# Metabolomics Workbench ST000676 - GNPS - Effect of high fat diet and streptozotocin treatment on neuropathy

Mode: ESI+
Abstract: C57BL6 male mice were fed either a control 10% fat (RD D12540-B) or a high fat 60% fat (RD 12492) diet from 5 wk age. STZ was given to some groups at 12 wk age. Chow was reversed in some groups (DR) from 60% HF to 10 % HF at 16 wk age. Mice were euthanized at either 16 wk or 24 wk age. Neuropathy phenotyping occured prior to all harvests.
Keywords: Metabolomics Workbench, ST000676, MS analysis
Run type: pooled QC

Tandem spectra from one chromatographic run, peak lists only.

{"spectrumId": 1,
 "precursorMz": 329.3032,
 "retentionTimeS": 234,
 "peaks": [[98.9839, 100], [312.3238, 89], [311.2977, 85], [252.9957, 65], [174.9897, 23], [176.9856, 21], [250.9950, 20], [239.2451, 19], [175.0063, 7], [59.0612, 7], [149.0214, 7], [81.0685, 3]]}

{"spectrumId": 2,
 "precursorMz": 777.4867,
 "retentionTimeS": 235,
 "peaks": [[777.4954, 100], [219.1745, 34], [524.2845, 18], [648.3302, 14], [704.3850, 10], [468.2047, 8], [179.1087, 7], [759.5683, 7], [217.1613, 6], [742.4391, 5], [184.0789, 4], [733.3541, 4], [717.4450, 3], [759.4858, 3], [413.2808, 3], [648.2814, 2], [616.1562, 2], [163.1146, 2], [704.4293, 2], [369.9534, 2], [346.1807, 2], [686.4164, 2], [686.3572, 2], [592.2683, 2], [540.3404, 2], [648.3511, 1], [468.2402, 1]]}

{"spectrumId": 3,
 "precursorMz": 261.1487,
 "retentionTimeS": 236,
 "peaks": [[98.9752, 100], [139.9979, 69], [158.9960, 49], [201.0259, 44], [99.9778, 31], [59.0651, 6]]}

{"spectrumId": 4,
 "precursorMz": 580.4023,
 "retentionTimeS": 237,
 "peaks": [[563.3711, 100], [301.1408, 29], [119.0846, 21], [302.1457, 21], [562.4960, 12], [429.3081, 8], [563.5131, 7], [562.4380, 4], [184.0654, 3]]}

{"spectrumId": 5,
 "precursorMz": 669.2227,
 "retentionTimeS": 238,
 "peaks": [[669.2275, 100], [59.0619, 11], [279.0980, 3], [413.2761, 3], [219.1756, 3], [616.1758, 3], [219.1616, 1], [652.3699, 1], [609.0038, 1]]}

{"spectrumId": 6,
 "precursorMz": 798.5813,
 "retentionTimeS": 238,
 "peaks": [[780.5569, 100], [391.2859, 74], [184.0721, 19], [149.0233, 11], [279.1603, 5], [167.0352, 4], [408.3123, 4], [261.1486, 4]]}

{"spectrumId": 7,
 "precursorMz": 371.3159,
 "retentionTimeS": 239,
 "peaks": [[371.3182, 100], [129.0538, 63], [259.1931, 23], [147.0646, 22], [111.0445, 19], [241.1774, 18], [59.0640, 15], [101.0615, 13], [354.3366, 8], [57.0714, 6], [312.3353, 5], [241.1916, 5], [83.0516, 4], [354.3681, 4], [71.0900, 3], [268.9793, 3], [326.3292, 2]]}

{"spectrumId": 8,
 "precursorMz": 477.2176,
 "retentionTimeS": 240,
 "peaks": [[435.1723, 100], [477.2191, 82], [228.9995, 43], [417.1577, 21], [165.0284, 18], [183.0428, 13], [445.3750, 8], [117.0081, 6], [59.0682, 5], [149.0220, 5], [147.0197, 5], [183.0370, 4], [314.9637, 4], [301.1363, 4], [271.0536, 3], [86.0994, 3], [379.1115, 3], [133.0643, 3]]}

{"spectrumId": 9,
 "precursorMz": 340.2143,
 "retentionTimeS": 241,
 "peaks": [[340.2123, 100], [128.0522, 10], [162.0340, 5], [160.0175, 4], [149.0253, 1]]}

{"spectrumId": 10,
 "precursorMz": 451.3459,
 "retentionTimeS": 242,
 "peaks": [[451.3485, 100], [59.0630, 29], [392.2878, 13], [434.3752, 4], [60.0678, 4], [149.0230, 4], [60.0841, 2]]}

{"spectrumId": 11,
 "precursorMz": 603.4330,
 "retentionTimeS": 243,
 "peaks": [[603.4359, 100], [267.1396, 3], [59.0656, 2]]}

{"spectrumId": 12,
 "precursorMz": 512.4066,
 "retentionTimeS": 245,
 "peaks": [[327.2005, 100], [294.1881, 28], [495.3987, 24], [89.0578, 20], [133.0873, 19], [495.4285, 12]]}
